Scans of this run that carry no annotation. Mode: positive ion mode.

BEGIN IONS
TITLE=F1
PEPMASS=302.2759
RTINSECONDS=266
266.247 100
267.249 32
236.238 22
237.239 12
284.259 9
248.236 8
183.173 6
300.059 6
200.199 5
284.220 5
264.230 5
98.981 5
254.241 5
238.270 4
254.101 4
END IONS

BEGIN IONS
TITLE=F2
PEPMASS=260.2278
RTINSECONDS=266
106.086 100
199.167 98
242.209 29
241.140 24
145.063 22
106.040 21
143.113 21
128.895 21
155.143 21
207.136 21
227.162 21
239.971 21
183.032 20
169.097 19
90.965 18
195.142 18
207.182 18
END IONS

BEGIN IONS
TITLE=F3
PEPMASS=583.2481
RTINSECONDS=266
581.363 100
369.200 70
91.054 68
255.170 66
523.214 64
581.326 61
243.157 55
261.109 55
580.353 54
330.198 52
129.067 50
224.107 50
448.299 50
143.093 48
237.082 48
288.185 46
420.260 46
300.185 45
361.073 45
568.274 45
141.115 43
145.099 41
146.073 41
199.100 41
221.155 41
298.149 41
339.153 41
347.148 41
363.147 41
123.115 39
128.062 39
135.115 39
177.117 39
210.053 39
232.127 39
264.131 39
END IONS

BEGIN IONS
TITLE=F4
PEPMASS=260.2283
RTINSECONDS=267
106.086 100
199.170 37
153.059 16
185.101 16
188.118 16
200.075 15
201.125 15
150.097 14
207.127 14
245.087 14
185.025 13
END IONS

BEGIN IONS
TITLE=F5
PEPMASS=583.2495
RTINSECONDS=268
581.374 100
261.112 47
133.088 43
190.134 38
581.290 34
443.739 32
221.138 31
312.036 31
316.108 31
168.103 28
267.154 28
124.081 27
244.147 27
152.079 26
218.097 26
264.131 26
524.223 26
117.095 25
119.083 25
177.111 25
190.095 25
247.133 25
268.176 25
309.159 25
134.094 24
142.081 24
259.137 24
279.081 24
281.107 24
312.187 24
363.215 24
102.063 23
143.084 23
179.110 23
382.124 23
483.693 23
END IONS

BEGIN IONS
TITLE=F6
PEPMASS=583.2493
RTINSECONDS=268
267.153 100
353.234 57
580.342 55
229.075 47
581.305 47
581.353 45
149.088 43
155.082 43
290.092 43
565.306 43
124.077 42
223.132 42
245.155 42
380.211 42
365.153 40
492.279 40
138.115 38
279.171 38
345.170 38
422.223 38
438.190 38
464.186 38
465.197 38
546.402 38
201.125 37
261.141 37
301.144 37
406.188 37
438.157 37
536.340 37
539.513 37
130.065 35
177.114 35
345.217 35
377.228 35
503.329 35
END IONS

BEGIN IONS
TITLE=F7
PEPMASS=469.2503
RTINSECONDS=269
261.110 100
467.255 39
467.218 34
467.285 32
233.079 26
279.097 23
161.102 22
323.080 20
109.067 20
299.144 20
247.136 19
102.071 18
185.112 18
337.097 18
415.238 18
123.048 18
127.076 18
144.083 18
153.093 18
313.126 18
466.238 18
208.107 17
227.135 17
258.839 17
392.028 17
457.723 17
459.111 17
143.106 16
195.089 16
354.163 16
363.196 16
409.235 16
433.248 16
122.041 15
137.863 15
171.106 15
END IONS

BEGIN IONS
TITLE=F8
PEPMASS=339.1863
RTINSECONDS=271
337.105 100
337.174 8
321.210 7
163.078 7
303.196 6
204.104 5
161.064 4
313.094 4
319.228 4
97.969 4
125.060 4
137.059 4
193.085 4
211.101 4
END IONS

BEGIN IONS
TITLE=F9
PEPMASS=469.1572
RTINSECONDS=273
261.109 100
467.266 54
466.255 50
233.077 36
433.260 33
261.048 30
367.212 30
125.100 28
195.105 27
233.177 27
226.126 26
267.190 26
310.153 26
274.121 25
303.162 25
311.183 25
342.173 25
435.211 25
449.293 25
121.105 24
236.119 24
370.198 24
111.081 23
201.120 23
291.187 23
109.106 22
155.101 22
257.150 22
311.110 22
362.666 22
417.264 22
421.019 22
453.252 22
259.127 21
265.121 21
319.157 21
END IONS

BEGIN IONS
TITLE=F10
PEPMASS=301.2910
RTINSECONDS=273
240.232 100
241.234 17
END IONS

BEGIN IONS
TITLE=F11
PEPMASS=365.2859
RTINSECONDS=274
262.211 100
307.271 52
240.229 38
263.218 24
275.207 23
126.052 21
363.205 21
363.245 19
358.686 18
135.118 17
336.080 17
245.133 16
280.162 16
343.148 16
106.038 15
267.125 15
305.117 15
346.230 15
133.062 14
234.180 14
214.136 14
227.111 14
244.101 14
310.213 14
164.086 13
218.937 13
339.076 13
362.192 13
147.082 12
177.159 12
185.090 12
218.152 12
221.113 12
241.236 12
251.140 12
317.174 12
END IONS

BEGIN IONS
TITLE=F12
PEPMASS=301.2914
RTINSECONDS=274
240.232 100
241.235 17
267.197 11
280.072 9
255.116 9
265.176 9
214.110 8
281.151 8
183.032 7
285.283 7
110.101 7
111.042 7
128.143 7
237.103 7
252.118 7
102.093 6
127.134 6
227.177 6
261.083 6
263.008 6
284.253 6
109.102 6
113.060 6
125.098 6
213.128 6
258.255 6
276.263 6
299.149 6
167.105 6
209.046 6
109.052 6
137.994 6
139.127 6
151.807 6
198.066 6
208.127 6
END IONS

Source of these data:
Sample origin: Homo sapiens
Acquired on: maXis
Study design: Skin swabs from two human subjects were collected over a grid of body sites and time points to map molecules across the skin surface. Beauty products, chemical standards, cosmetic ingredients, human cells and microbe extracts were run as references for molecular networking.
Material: skin swab
Data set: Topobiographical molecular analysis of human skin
